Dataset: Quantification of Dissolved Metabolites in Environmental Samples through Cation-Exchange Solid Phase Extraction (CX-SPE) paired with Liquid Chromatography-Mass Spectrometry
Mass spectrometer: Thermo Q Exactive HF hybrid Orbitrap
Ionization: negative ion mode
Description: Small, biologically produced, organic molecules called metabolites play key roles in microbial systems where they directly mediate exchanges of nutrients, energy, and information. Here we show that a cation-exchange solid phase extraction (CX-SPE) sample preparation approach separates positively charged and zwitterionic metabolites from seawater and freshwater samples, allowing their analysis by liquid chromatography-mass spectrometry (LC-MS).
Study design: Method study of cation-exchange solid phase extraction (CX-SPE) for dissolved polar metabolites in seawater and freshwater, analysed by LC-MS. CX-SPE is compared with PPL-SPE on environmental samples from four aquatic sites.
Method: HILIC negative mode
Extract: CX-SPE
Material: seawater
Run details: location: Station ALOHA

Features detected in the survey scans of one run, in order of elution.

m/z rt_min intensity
251.105 1.30 4.8e4
158.035 1.30 4.5e4
252.101 1.30 4.5e4
119.034 1.32 6.6e4
178.054 1.32 4.4e4
265.148 1.35 1.7e5
167.053 1.35 1.3e5
214.082 1.37 2.6e5
236.031 1.37 2.1e5
61.115 1.37 1.7e5
161.046 1.37 1.6e5
449.144 1.37 1.4e5
434.108 1.37 1.2e5
219.077 1.37 9.4e4
253.084 1.37 8.5e4
159.030 1.37 7.0e4
66.017 1.37 6.9e4
212.876 1.37 5.9e4
292.083 1.37 5.7e4
379.069 1.38 2.7e5
293.079 1.38 1.1e5
267.063 1.38 7.4e4
262.073 1.38 7.3e4
280.083 1.38 5.4e4
405.084 1.38 5.1e4
225.077 1.38 4.7e4
393.081 1.40 1.8e5
208.098 1.40 1.2e5
334.182 1.40 8.4e4
261.052 1.40 8.0e4
279.063 1.40 6.6e4
365.053 1.40 6.5e4
427.069 1.40 6.5e4
264.088 1.40 5.3e4
158.126 1.40 5.2e4
291.161 1.41 3.0e5
275.129 1.41 2.4e5
265.160 1.41 1.9e5
279.128 1.41 1.2e5
253.047 1.41 1.1e5
305.086 1.41 1.1e5
240.065 1.41 1.0e5
275.031 1.41 9.4e4
165.040 1.41 8.9e4
463.123 1.41 8.3e4
295.155 1.41 7.3e4
241.010 1.41 7.3e4
339.161 1.41 6.5e4
207.139 1.43 3.1e5
298.072 1.43 3.0e5
225.052 1.43 2.6e5
233.122 1.43 2.0e5
236.106 1.43 1.8e5
309.171 1.43 1.8e5
302.042 1.43 1.6e5
208.147 1.43 1.4e5
223.134 1.43 1.3e5
195.066 1.43 1.2e5
306.114 1.43 1.1e5
323.130 1.43 8.5e4
345.081 1.43 7.8e4
252.052 1.43 7.3e4
328.156 1.43 6.9e4
378.146 1.43 6.9e4
307.135 1.43 6.4e4
335.187 1.43 6.4e4
357.081 1.43 6.0e4
276.088 1.43 4.8e4
301.145 1.44 2.4e5
74.024 1.44 1.3e5
331.156 1.44 1.3e5
195.139 1.44 1.2e5
225.150 1.44 1.2e5
255.070 1.44 1.0e5
343.065 1.44 8.8e4
247.036 1.44 8.3e4
269.140 1.44 7.7e4
343.101 1.44 7.6e4
197.154 1.44 6.8e4
204.066 1.44 5.5e4
287.129 1.46 3.3e5
208.000 1.46 2.3e5
329.140 1.46 1.7e5
327.161 1.46 1.2e5
307.156 1.46 1.1e5
361.078 1.46 1.1e5
236.057 1.46 8.0e4
339.124 1.46 7.4e4
300.088 1.46 6.8e4
169.061 1.46 6.7e4
307.065 1.46 6.3e4
249.150 1.47 3.3e5
229.124 1.47 3.0e5
281.082 1.47 2.4e5
281.140 1.47 2.3e5
301.109 1.47 2.2e5
235.061 1.47 2.1e5
295.099 1.47 1.9e5
273.150 1.47 1.9e5
315.124 1.47 1.9e5
